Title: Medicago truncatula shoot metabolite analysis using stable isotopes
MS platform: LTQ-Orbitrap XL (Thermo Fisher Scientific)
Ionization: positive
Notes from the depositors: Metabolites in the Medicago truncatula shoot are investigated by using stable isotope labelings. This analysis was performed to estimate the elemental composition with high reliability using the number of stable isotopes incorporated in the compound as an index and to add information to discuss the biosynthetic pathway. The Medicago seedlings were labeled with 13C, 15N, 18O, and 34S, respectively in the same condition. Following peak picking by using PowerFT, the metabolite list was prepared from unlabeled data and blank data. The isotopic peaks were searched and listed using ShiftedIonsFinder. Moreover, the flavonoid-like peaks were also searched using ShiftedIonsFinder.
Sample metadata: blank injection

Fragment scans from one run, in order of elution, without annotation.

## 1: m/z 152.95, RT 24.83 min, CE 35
112.01 100
135.13 91
111.06 56
125.13 44
109.10 33
95.08 31
93.09 29
107.12 29
132.23 25
126.03 22
97.06 15
141.14 13
133.97 9
80.99 8

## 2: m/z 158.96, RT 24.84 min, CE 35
96.95 100
115.01 20
91.03 19
117.91 14
128.85 13
116.89 12
112.93 9
106.97 8
131.01 7
141.12 5
71.95 4
138.01 4
114.15 4
146.88 4

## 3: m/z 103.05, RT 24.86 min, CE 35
81.86 100
59.92 92
90.73 66
99.38 4
91.58 3
99.99 2

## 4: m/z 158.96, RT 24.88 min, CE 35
116.92 100
106.98 55
96.95 34
91.03 8
137.54 8
114.93 7
146.34 7
117.98 6
141.15 5
116.05 5
147.33 4
114.04 4
129.00 3
112.97 3

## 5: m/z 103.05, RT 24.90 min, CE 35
81.82 100
59.95 91
90.72 53
82.50 3

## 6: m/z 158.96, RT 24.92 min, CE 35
116.96 100
106.95 51
97.01 34
91.05 7
114.96 6
137.46 6
117.94 6
146.62 5
116.01 5
141.10 5
114.06 4
129.06 4
138.32 3
113.01 3

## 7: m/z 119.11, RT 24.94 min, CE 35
98.38 100
110.02 90
68.96 57
107.24 54
90.99 41
118.92 30
59.91 14
99.04 11
104.69 8
110.94 7
86.87 7
83.50 6
108.10 4
101.09 4

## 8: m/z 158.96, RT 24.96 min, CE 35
116.96 100
106.98 51
96.90 33
91.05 7
115.00 7
137.45 6
146.26 6
118.03 6
138.34 5
116.06 4
129.05 4
141.12 4
114.01 3
147.21 3

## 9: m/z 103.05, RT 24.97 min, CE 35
60.05 100
81.85 97
90.71 64
99.60 4
82.54 2

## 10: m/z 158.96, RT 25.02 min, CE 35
96.90 100
90.98 19
114.91 19
117.94 14
129.00 11
116.97 10
106.95 7
112.89 6
131.08 5
147.51 5
138.04 5
141.10 4
114.13 4
146.83 4

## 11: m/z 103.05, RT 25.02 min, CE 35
81.82 100
60.06 77
90.73 71
99.46 4

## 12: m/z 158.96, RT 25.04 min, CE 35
116.97 100
106.95 52
96.93 32
114.96 7
137.34 7
90.94 6
117.95 6
116.16 6
141.12 5
146.45 5
138.35 5
128.87 4
147.28 3
114.02 3
